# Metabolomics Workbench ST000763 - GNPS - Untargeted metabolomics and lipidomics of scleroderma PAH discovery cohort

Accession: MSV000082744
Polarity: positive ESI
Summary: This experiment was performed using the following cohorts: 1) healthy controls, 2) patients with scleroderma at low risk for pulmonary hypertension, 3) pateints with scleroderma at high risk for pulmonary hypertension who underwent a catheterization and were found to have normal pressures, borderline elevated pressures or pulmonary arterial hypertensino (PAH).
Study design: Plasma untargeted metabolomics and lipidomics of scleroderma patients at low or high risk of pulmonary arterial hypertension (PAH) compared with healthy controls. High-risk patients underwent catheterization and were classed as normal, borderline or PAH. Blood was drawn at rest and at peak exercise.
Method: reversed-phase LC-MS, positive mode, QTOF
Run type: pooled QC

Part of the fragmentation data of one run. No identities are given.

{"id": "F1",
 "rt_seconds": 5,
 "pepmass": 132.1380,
 "data": {"86.0934": 1000, "115.0821": 435, "58.0657": 159, "73.0381": 123, "114.0961": 100, "114.1202": 62, "90.0880": 62, "115.1329": 61, "72.0772": 56, "97.0708": 56, "62.9291": 44, "55.0283": 37}}

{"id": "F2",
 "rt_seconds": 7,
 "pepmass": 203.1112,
 "data": {"143.0556": 1000, "82.9988": 781, "101.0085": 762, "203.1119": 746, "143.0163": 323, "128.9507": 154, "142.9760": 115, "162.0080": 109, "161.9674": 109, "102.0900": 108, "101.9488": 104, "173.1117": 94, "190.0317": 78, "100.1131": 71}}

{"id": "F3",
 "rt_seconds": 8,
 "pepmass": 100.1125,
 "data": {"55.0553": 1000, "83.0834": 778, "100.1092": 731, "53.0399": 43}}

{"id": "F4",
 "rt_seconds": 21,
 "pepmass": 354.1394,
 "data": {"115.0277": 1000, "117.0233": 868, "141.0056": 535, "143.0016": 479, "131.0282": 417, "319.1056": 204, "116.0300": 125, "247.1055": 117, "337.1054": 97, "301.0955": 84, "142.0079": 83, "184.0453": 50, "309.1016": 46, "189.0676": 41}}

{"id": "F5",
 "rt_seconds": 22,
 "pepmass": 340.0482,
 "data": {"242.0791": 1000, "305.1327": 783, "176.0686": 497, "176.0081": 480, "340.0486": 354, "209.0718": 337, "256.9831": 308, "208.0672": 284, "257.9784": 224, "270.9556": 216, "207.0687": 189, "287.0036": 148, "323.1162": 141, "322.1150": 141}}

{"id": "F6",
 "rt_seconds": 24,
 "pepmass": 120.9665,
 "data": {"61.0652": 1000, "79.9873": 409, "61.0386": 228, "79.0752": 83, "77.0440": 81, "103.1170": 71, "60.0436": 36, "103.1073": 35}}

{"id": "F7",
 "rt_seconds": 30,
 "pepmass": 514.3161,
 "data": {"514.3154": 1000, "415.2118": 340, "100.1133": 338, "119.0859": 189, "135.0805": 46, "281.1386": 38, "83.0869": 35, "512.6768": 14, "303.1227": 12, "55.0574": 11}}

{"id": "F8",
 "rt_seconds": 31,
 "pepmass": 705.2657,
 "data": {"425.1365": 1000, "453.1662": 305, "427.1341": 67, "437.1932": 65, "409.1603": 50, "645.1969": 48, "455.1640": 36, "643.1978": 33}}

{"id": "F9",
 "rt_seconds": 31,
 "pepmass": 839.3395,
 "data": {"453.1661": 1000, "425.1356": 418, "839.3384": 129}}

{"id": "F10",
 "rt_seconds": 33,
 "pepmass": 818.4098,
 "data": {"415.2118": 1000, "432.2384": 471, "387.1805": 272, "818.4099": 245, "404.2069": 152, "119.0858": 111, "281.1385": 59, "135.0805": 30}}

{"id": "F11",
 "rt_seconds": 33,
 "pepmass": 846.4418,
 "data": {"415.2107": 1000, "432.2371": 529, "846.4398": 188, "119.0857": 148, "281.1388": 142, "135.0807": 65, "397.2017": 49, "295.1182": 46}}

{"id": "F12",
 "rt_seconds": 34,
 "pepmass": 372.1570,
 "data": {"372.1564": 1000, "176.0803": 222, "148.0494": 100, "330.1282": 44, "355.1088": 40, "148.0845": 20, "299.1537": 17, "182.0673": 13, "337.2628": 13, "330.1385": 11, "165.0742": 10, "277.2223": 10, "133.0792": 10}}

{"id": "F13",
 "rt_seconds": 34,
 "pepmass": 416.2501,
 "data": {"119.0855": 1000, "120.0888": 643, "135.0801": 81, "136.0835": 52}}

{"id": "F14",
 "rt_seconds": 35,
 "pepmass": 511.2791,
 "data": {"453.1648": 1000, "511.2822": 593, "97.0771": 513, "437.1939": 172, "451.1574": 88, "494.1920": 53, "96.0839": 49, "182.9531": 48, "437.1754": 37}}

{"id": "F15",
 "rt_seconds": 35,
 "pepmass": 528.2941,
 "data": {"528.2935": 1000, "415.2164": 531, "119.0854": 327, "327.2003": 307, "468.1405": 200, "493.3797": 163, "511.3615": 139, "114.0916": 107, "394.0758": 88, "511.3877": 87, "239.1520": 78, "454.1651": 76, "135.0825": 65, "133.0861": 58}}

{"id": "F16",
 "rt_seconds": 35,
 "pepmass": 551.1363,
 "data": {"453.1642": 1000, "551.1320": 241}}

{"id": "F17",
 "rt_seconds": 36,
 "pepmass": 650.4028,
 "data": {"650.4031": 1000, "235.1790": 717, "219.1740": 572, "236.1823": 428, "415.2117": 271, "432.2343": 102, "437.1965": 89, "119.0856": 80, "454.1700": 65, "648.3254": 51, "135.0804": 43, "453.1661": 43, "236.1354": 23}}

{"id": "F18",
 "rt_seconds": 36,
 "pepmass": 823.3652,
 "data": {"437.1930": 1000, "823.3666": 295, "409.1629": 245}}

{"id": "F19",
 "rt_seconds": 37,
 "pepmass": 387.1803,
 "data": {"387.1841": 1000, "105.0706": 624, "331.1292": 306, "121.0647": 105, "175.0152": 102, "267.1231": 43, "275.0676": 29, "281.0972": 26, "119.0482": 23, "129.0531": 19, "69.0355": 19}}

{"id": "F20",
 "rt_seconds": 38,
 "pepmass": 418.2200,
 "data": {"418.2196": 1000, "120.0895": 516, "119.0856": 496, "121.0922": 138, "136.0827": 65, "135.0818": 60, "137.0864": 26, "283.1426": 23, "133.0652": 22, "383.2234": 21, "122.0958": 20, "91.0582": 18, "401.2084": 17, "92.0601": 16}}

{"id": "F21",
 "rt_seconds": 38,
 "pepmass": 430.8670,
 "data": {"297.1337": 1000, "133.0645": 849, "415.2170": 241, "279.1260": 144, "414.1930": 139, "413.2020": 111, "414.2148": 107, "135.0806": 79, "119.0862": 65, "151.0777": 59, "280.1339": 57, "328.1438": 37, "105.0685": 35}}

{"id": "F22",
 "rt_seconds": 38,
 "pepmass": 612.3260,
 "data": {"198.1266": 1000, "552.1406": 272, "198.1613": 144, "91.0584": 68, "552.1681": 64, "181.1023": 50, "595.1738": 42, "415.2185": 35}}

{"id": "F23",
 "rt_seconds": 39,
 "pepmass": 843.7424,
 "data": {"453.1624": 1000, "456.1680": 375, "415.2142": 358, "429.3165": 260, "432.2358": 157, "416.2213": 154, "457.1889": 107, "433.2295": 105, "455.1797": 54, "437.1883": 52, "432.2480": 52}}

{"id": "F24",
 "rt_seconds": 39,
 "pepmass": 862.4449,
 "data": {"415.2115": 1000, "432.2398": 441, "431.2098": 198, "297.1339": 196, "862.4362": 176, "448.2338": 103, "119.0845": 84, "281.1404": 61, "437.1934": 46, "413.8917": 38, "279.1249": 33}}

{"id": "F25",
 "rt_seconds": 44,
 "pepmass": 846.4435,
 "data": {"415.2107": 1000, "432.2373": 350, "846.4408": 133, "119.0858": 121, "281.1388": 119, "135.0808": 49, "397.2015": 37, "295.1183": 35}}

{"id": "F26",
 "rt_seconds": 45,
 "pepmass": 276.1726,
 "data": {"276.1739": 1000, "215.0848": 328, "216.0927": 281, "231.1167": 167, "205.1019": 90, "191.0851": 85, "203.0845": 55, "229.1012": 47, "204.0927": 37, "84.0834": 28, "202.0759": 26, "228.0923": 23, "121.0674": 22, "153.0679": 20}}

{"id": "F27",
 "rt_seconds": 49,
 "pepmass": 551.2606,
 "data": {"551.2670": 1000, "453.1674": 509, "491.1225": 210, "59.0622": 56, "534.3864": 47, "136.9395": 37, "415.2155": 36, "469.1836": 32, "450.1531": 28, "137.0696": 26, "491.1967": 25, "437.1896": 24, "417.0499": 23, "533.3719": 21}}

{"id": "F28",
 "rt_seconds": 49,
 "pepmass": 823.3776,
 "data": {"437.1937": 1000, "823.3795": 586, "409.1714": 309, "438.1975": 56, "455.1670": 53, "408.1841": 41, "453.1673": 40, "439.1965": 35}}

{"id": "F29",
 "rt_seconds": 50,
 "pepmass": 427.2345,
 "data": {"427.2355": 1000, "59.0630": 241, "363.3287": 46, "410.3226": 40, "391.3205": 39, "373.2969": 36, "119.0850": 22, "410.2944": 20, "367.1810": 19, "409.3564": 15, "195.1222": 14, "133.0859": 13, "284.1802": 13, "159.0831": 13}}

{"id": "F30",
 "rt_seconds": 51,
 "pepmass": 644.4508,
 "data": {"230.2478": 1000, "644.4523": 298}}

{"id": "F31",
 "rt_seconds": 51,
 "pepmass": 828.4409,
 "data": {"414.2280": 1000, "397.2009": 960, "415.2134": 309, "828.4304": 244, "263.1270": 159, "432.2383": 117, "119.0864": 116, "460.2664": 96}}

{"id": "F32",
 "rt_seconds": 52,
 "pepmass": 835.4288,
 "data": {"421.2175": 1000, "437.1926": 334}}

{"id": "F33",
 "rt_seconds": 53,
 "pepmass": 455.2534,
 "data": {"455.2504": 1000, "59.0630": 214, "438.2424": 21, "119.0883": 21}}

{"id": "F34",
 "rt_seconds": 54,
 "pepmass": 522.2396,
 "data": {"449.1488": 1000, "393.0865": 405, "522.2393": 187, "505.2188": 124, "337.0245": 107, "260.9913": 53}}

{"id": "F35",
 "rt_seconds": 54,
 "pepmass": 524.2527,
 "data": {"451.1650": 1000, "395.1010": 187, "524.2522": 159, "331.1310": 123, "433.1531": 81, "387.1935": 80, "507.2278": 73, "377.0905": 56}}

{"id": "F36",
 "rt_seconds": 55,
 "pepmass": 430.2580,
 "data": {"430.2578": 1000, "133.0645": 964, "251.1275": 827, "413.1953": 197, "385.1999": 179, "279.1204": 128, "88.1138": 38, "119.0862": 33, "263.1273": 30}}

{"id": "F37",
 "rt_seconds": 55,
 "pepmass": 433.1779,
 "data": {"416.2147": 1000, "119.0854": 328, "120.0883": 194, "282.1414": 156, "135.0799": 128, "281.1377": 106, "133.0649": 102, "136.0835": 74, "134.0676": 60}}

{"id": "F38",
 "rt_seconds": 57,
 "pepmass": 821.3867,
 "data": {"407.1816": 1000, "437.1929": 918, "821.3845": 490, "453.1654": 108}}

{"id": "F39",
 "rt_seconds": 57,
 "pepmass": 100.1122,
 "data": {"55.0578": 1000, "83.0878": 722, "100.1144": 704, "53.0424": 37}}

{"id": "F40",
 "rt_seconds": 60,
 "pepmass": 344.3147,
 "data": {"327.0777": 1000, "344.3162": 291, "327.0105": 236, "98.9839": 110, "250.9986": 96, "174.9904": 77, "327.2011": 69, "327.2411": 68, "215.0247": 59, "233.0333": 41, "251.0463": 35, "153.0700": 30}}

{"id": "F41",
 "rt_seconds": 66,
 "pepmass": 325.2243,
 "data": {"59.0628": 1000, "325.2274": 955, "98.0965": 71, "208.1678": 63, "265.1468": 51, "228.1991": 49, "283.1612": 43, "180.1755": 40}}

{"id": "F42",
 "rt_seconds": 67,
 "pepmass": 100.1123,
 "data": {"55.0577": 1000, "100.1141": 708, "83.0877": 692, "53.0416": 41}}

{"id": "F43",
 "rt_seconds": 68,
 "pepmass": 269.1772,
 "data": {"100.9885": 1000, "98.9844": 947, "269.1773": 773, "213.1153": 337, "157.0499": 307, "212.1136": 175, "155.0459": 139, "156.0497": 126, "252.2106": 62, "80.9732": 58, "82.9764": 50, "233.2204": 48, "143.1552": 47, "99.9872": 44}}

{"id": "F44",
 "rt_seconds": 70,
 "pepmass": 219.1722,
 "data": {"98.9758": 1000, "219.1746": 720, "159.0308": 357, "158.9969": 193, "203.1422": 137, "54.9893": 90, "189.1283": 62, "133.0634": 50, "119.0870": 45, "161.1301": 33, "159.0735": 32}}

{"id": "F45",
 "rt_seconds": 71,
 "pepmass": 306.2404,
 "data": {"219.1738": 1000, "306.2414": 236, "203.1437": 110}}

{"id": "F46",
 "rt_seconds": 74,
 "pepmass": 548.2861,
 "data": {"548.2877": 1000, "449.1851": 849, "184.0726": 521, "505.2301": 264, "243.0203": 139, "100.1112": 79, "475.1342": 79, "487.2232": 78, "445.2214": 57, "417.1552": 35, "531.1948": 32, "546.5832": 29, "147.0191": 27}}

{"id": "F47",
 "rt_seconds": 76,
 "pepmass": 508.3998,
 "data": {"473.3593": 1000, "491.3729": 759, "508.3986": 410, "184.0719": 329, "455.3510": 297, "437.3444": 237, "391.2809": 181, "463.2189": 153, "377.2773": 128, "341.2481": 126, "419.3442": 124, "491.2982": 86, "359.2445": 86, "375.2814": 75}}

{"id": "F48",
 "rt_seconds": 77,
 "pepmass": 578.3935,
 "data": {"520.3397": 1000, "578.3918": 144, "184.0730": 134, "502.3286": 66}}

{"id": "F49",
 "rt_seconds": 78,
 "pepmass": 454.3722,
 "data": {"454.3735": 1000, "283.1761": 466, "437.3484": 277, "100.1119": 113, "133.0847": 98, "401.3033": 95, "419.3273": 77, "418.3753": 69, "177.1132": 65, "89.0618": 65, "221.1195": 51, "355.2221": 33, "149.0176": 32, "436.3485": 23}}

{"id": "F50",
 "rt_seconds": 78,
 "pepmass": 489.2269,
 "data": {"489.2273": 1000, "59.0623": 260, "249.1114": 130, "472.2790": 126, "250.1160": 111, "416.2136": 109, "133.0639": 102, "119.0854": 51, "309.1689": 40, "232.1029": 35, "135.0809": 34, "134.0684": 33, "233.1200": 30, "231.1023": 25}}

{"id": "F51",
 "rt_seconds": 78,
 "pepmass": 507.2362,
 "data": {"507.2430": 1000, "59.0628": 137, "366.2738": 92, "425.2258": 83, "490.2242": 56, "414.7675": 38, "425.2134": 35, "425.1771": 31, "335.0408": 27, "89.0648": 26, "133.0816": 24, "447.1906": 24, "391.1032": 22, "100.1180": 11}}

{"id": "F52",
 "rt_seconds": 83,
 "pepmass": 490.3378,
 "data": {"490.3329": 1000, "88.1134": 729, "88.0767": 246, "59.0623": 30}}

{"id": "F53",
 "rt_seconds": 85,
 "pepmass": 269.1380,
 "data": {"144.1571": 1000, "126.0975": 935, "168.0353": 720, "167.0744": 718, "227.1359": 628, "123.1160": 616, "168.1168": 540, "251.9664": 441, "111.0102": 292, "102.0873": 280, "84.0844": 254, "81.0667": 250, "251.1974": 220, "126.0532": 156}}

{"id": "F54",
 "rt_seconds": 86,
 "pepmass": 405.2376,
 "data": {"405.2391": 1000, "331.1649": 743, "129.0188": 499, "185.0814": 464, "186.0844": 344, "363.2305": 332, "187.0861": 328, "131.0237": 287, "139.0024": 282, "261.1585": 254, "130.0223": 215, "157.0138": 184, "275.0997": 167, "140.0058": 165}}

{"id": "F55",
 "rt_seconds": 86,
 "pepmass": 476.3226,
 "data": {"476.3231": 1000, "431.1751": 822, "74.0983": 534, "375.1169": 61, "393.2170": 45, "433.2350": 28}}

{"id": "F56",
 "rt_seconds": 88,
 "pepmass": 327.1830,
 "data": {"267.1624": 1000, "98.9850": 267, "174.9904": 184, "250.9988": 172, "215.0275": 107, "233.0328": 80, "251.0475": 79, "119.0892": 76, "152.0639": 73, "228.0952": 44, "310.1721": 44, "100.1127": 43, "285.1754": 39, "309.2659": 38}}

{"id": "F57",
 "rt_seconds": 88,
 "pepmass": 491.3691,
 "data": {"491.3672": 1000, "88.1132": 211, "88.0770": 77, "89.1168": 57, "431.1674": 21, "89.0795": 17}}

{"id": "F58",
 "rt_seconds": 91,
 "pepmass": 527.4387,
 "data": {"527.4393": 1000, "59.0633": 190, "467.1525": 67, "341.1713": 51, "510.3939": 47, "510.4139": 39, "510.3258": 39, "184.0696": 30, "104.1090": 28, "459.2320": 22, "100.1172": 21, "385.2848": 20, "467.1312": 15, "431.1836": 14}}

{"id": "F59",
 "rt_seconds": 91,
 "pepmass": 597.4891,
 "data": {"496.3330": 1000, "498.3473": 939, "497.3438": 496, "535.2877": 220, "184.0727": 212, "59.0625": 176, "104.1088": 124, "478.3192": 72, "185.0730": 66, "537.3123": 60, "425.2061": 46, "479.2620": 45, "580.4688": 42, "496.7491": 39}}

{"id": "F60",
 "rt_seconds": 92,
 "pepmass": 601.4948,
 "data": {"416.2557": 1000, "415.2525": 703, "133.0855": 288, "584.4412": 266, "177.1116": 155, "89.0607": 137, "134.0889": 68, "221.1380": 57, "519.3288": 52, "178.1152": 52, "372.2319": 46, "327.2025": 40, "371.2275": 39, "265.1642": 35}}

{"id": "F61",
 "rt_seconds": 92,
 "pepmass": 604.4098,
 "data": {"546.3547": 1000, "604.4104": 193, "184.0733": 100, "528.3447": 64}}

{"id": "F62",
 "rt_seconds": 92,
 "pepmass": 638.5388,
 "data": {"638.5305": 1000, "100.1140": 128, "578.3864": 63, "534.2862": 59, "496.3445": 40, "184.0731": 25, "518.3282": 23, "575.4518": 18, "521.4199": 17, "503.4218": 15, "539.4158": 13, "478.2701": 13, "371.2200": 13, "578.3212": 13}}

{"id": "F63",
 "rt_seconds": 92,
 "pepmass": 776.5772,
 "data": {"776.5683": 1000, "617.1782": 267, "591.3564": 80, "616.1788": 76, "716.2787": 33, "759.5465": 23, "518.3248": 21, "133.0849": 16, "177.1101": 14, "496.3407": 14, "221.1366": 9}}

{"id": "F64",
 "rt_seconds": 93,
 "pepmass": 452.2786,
 "data": {"452.2792": 1000, "100.1128": 865, "389.3428": 656, "417.3383": 422, "399.3293": 170, "435.3503": 167, "279.2332": 128, "239.1463": 106, "83.0874": 74, "434.3656": 49, "353.3166": 47, "305.2470": 37, "157.1006": 36, "435.2766": 34}}

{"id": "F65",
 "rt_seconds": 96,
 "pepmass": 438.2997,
 "data": {"438.2981": 1000, "100.1124": 496, "239.1479": 355, "403.3216": 347, "421.3306": 257, "421.3506": 218, "277.2050": 90, "385.3018": 86, "337.2510": 77, "83.0878": 71, "361.3145": 68, "253.1329": 67, "385.3188": 63, "89.0584": 60}}

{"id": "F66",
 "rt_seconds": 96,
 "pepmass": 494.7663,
 "data": {"375.1822": 1000, "184.0731": 883, "435.1716": 755, "88.1150": 661, "477.2111": 615, "431.1894": 585, "229.0016": 426, "477.2311": 410, "435.1881": 196, "183.0471": 127}}

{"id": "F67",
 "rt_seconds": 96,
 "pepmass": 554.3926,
 "data": {"496.3396": 1000, "184.0730": 132, "554.3931": 131, "478.3294": 80}}

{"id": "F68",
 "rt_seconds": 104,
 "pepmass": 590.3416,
 "data": {"435.1694": 1000, "590.3359": 802, "491.2321": 507, "229.0027": 244, "379.1076": 96, "183.0418": 86, "100.1130": 51}}

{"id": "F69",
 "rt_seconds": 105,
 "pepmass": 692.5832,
 "data": {"692.5797": 1000, "100.1124": 125, "184.0733": 28, "575.4615": 23, "632.4265": 22, "634.4053": 20, "593.4768": 16, "632.2811": 15, "674.4481": 13, "552.3192": 12, "403.3614": 9, "83.0876": 8, "522.3510": 6, "657.4743": 6}}

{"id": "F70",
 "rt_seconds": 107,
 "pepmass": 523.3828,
 "data": {"184.0732": 1000, "505.3488": 609, "185.0762": 289, "104.1077": 224, "124.9990": 63, "340.2931": 58, "105.1106": 56, "86.0971": 40, "521.6934": 36, "446.2750": 30}}

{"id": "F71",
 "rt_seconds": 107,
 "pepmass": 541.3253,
 "data": {"541.3282": 1000, "523.4356": 114, "504.3466": 69, "104.1076": 55, "511.7881": 53, "219.1735": 53, "506.4250": 41, "281.2487": 36, "488.4224": 33, "445.2089": 29, "505.4343": 26, "184.0729": 23, "339.2818": 22, "363.2927": 21}}

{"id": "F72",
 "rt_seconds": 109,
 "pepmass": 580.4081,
 "data": {"522.3569": 1000, "580.4080": 222, "184.0730": 106, "504.3421": 61}}

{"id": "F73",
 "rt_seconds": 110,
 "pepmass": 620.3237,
 "data": {"620.3295": 1000, "465.1805": 426, "184.0718": 104, "521.2419": 97, "259.0132": 91, "560.3019": 59, "213.0510": 53, "100.1134": 33, "504.2754": 33, "409.1184": 26, "503.4088": 26, "457.2032": 20, "104.1066": 18, "501.2248": 17}}

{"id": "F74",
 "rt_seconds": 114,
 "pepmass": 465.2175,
 "data": {"235.1474": 1000, "331.1448": 483, "259.0125": 412, "220.1238": 284, "237.1637": 279, "465.2216": 277, "213.0530": 270, "313.1319": 133, "409.1150": 127, "281.1083": 103, "119.0854": 101, "448.2303": 98, "345.1994": 89, "223.1479": 86}}

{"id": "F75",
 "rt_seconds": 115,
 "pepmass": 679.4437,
 "data": {"679.4366": 1000, "619.1835": 177, "510.3529": 44, "621.4042": 29, "618.1790": 29, "621.3779": 25, "619.2380": 23, "532.3392": 19, "492.3394": 19, "503.1372": 17, "619.2117": 16, "560.1853": 16, "660.2322": 13, "575.1985": 12}}

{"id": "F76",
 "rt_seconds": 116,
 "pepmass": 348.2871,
 "data": {"348.2923": 1000, "330.9996": 621, "98.9836": 331, "235.1437": 321, "176.9880": 172, "113.0613": 154, "220.1252": 135, "252.9957": 107, "174.9909": 105, "121.1038": 100, "235.1577": 96, "331.2596": 93, "265.1651": 74, "331.0315": 62}}

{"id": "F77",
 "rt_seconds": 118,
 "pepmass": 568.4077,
 "data": {"510.3563": 1000, "568.4102": 163, "184.0733": 104, "492.3448": 68}}

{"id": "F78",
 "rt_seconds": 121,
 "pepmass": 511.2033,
 "data": {"184.0730": 1000, "493.3496": 548, "511.1985": 333, "185.0764": 269, "104.1075": 220, "455.1370": 125, "105.1107": 60, "328.2932": 58, "124.9989": 56, "86.0979": 39, "492.3482": 38}}

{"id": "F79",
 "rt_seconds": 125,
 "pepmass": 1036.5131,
 "data": {"531.2734": 1000, "548.3001": 432, "1036.5100": 329, "397.1997": 65, "119.0853": 36, "411.1803": 34}}

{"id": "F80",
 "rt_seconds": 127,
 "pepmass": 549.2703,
 "data": {"532.2764": 1000, "119.0856": 469, "120.0889": 208, "398.2045": 184, "263.1280": 136, "133.0645": 122, "264.1316": 114, "412.1843": 96, "397.2005": 70, "531.2747": 50, "308.1213": 48, "489.2156": 47, "134.0674": 46, "307.1172": 42}}

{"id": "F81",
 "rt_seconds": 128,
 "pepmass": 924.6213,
 "data": {"394.3530": 1000, "377.3265": 628, "195.1221": 350, "924.6185": 170, "531.2712": 41}}

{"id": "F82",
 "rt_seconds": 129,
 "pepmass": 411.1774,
 "data": {"310.1688": 1000, "411.1798": 569, "133.0641": 401, "351.1953": 209, "308.1559": 101, "370.2273": 69, "215.1104": 53, "105.0746": 35, "306.1378": 33}}

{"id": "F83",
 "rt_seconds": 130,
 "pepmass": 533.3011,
 "data": {"119.0854": 1000, "120.0891": 522, "474.2677": 472, "133.0645": 175, "399.2063": 151, "413.1869": 147, "237.1629": 124, "473.2667": 119, "134.0687": 92, "121.0922": 86, "398.2061": 84, "309.1273": 80, "328.2953": 54, "235.1485": 53}}

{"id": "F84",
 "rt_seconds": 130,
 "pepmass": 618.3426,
 "data": {"88.1135": 1000, "531.2728": 740, "119.0854": 187, "88.0769": 183, "397.2024": 121, "263.1276": 98, "411.1803": 64, "558.4424": 47, "133.0645": 47, "307.1180": 34}}

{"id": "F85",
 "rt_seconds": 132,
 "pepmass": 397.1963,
 "data": {"296.1977": 1000, "397.2007": 573, "295.1946": 305, "119.0848": 258, "356.2173": 140, "315.1637": 91, "337.2266": 88, "263.1321": 87, "356.1912": 55, "355.2163": 42, "314.2072": 34, "135.0776": 32, "356.2583": 31}}

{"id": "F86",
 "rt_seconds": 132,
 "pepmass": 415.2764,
 "data": {"295.1943": 1000, "355.2163": 229, "355.2516": 44}}

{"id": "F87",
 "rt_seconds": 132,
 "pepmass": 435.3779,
 "data": {"59.0638": 1000, "228.9960": 592, "417.3406": 466, "379.1135": 448, "183.0466": 426, "399.3315": 311, "377.1873": 197, "377.2003": 197, "295.1963": 186, "352.2110": 176, "352.1955": 165, "165.0271": 148, "352.1825": 140, "117.0089": 132}}

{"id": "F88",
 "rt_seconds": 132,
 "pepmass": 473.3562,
 "data": {"473.3570": 1000, "295.1942": 152, "353.1525": 96, "59.0633": 59, "353.2335": 41, "355.2159": 40, "413.2816": 31, "413.2614": 29, "413.2079": 19, "353.2467": 17, "372.2137": 10, "312.1818": 8, "377.1986": 8, "413.1611": 8}}

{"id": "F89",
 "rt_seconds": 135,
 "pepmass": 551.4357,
 "data": {"551.4410": 1000, "534.2909": 814, "295.1944": 610, "119.0850": 193, "59.0628": 89, "400.2165": 82, "120.0887": 78, "238.1671": 77, "491.3153": 66, "237.1694": 62, "309.1343": 61, "133.0663": 56, "414.1943": 54, "279.1247": 47}}

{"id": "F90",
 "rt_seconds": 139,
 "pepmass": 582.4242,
 "data": {"524.3707": 1000, "582.4246": 143, "184.0730": 109, "506.3604": 66}}

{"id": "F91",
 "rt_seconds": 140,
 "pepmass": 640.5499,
 "data": {"640.5492": 1000, "577.4841": 182, "559.4738": 62, "279.2314": 51, "595.4866": 31, "297.2415": 26, "391.3577": 24, "623.2684": 22, "435.3472": 21, "595.5062": 18, "315.2510": 17, "623.3022": 16, "405.3708": 16, "100.1123": 11}}
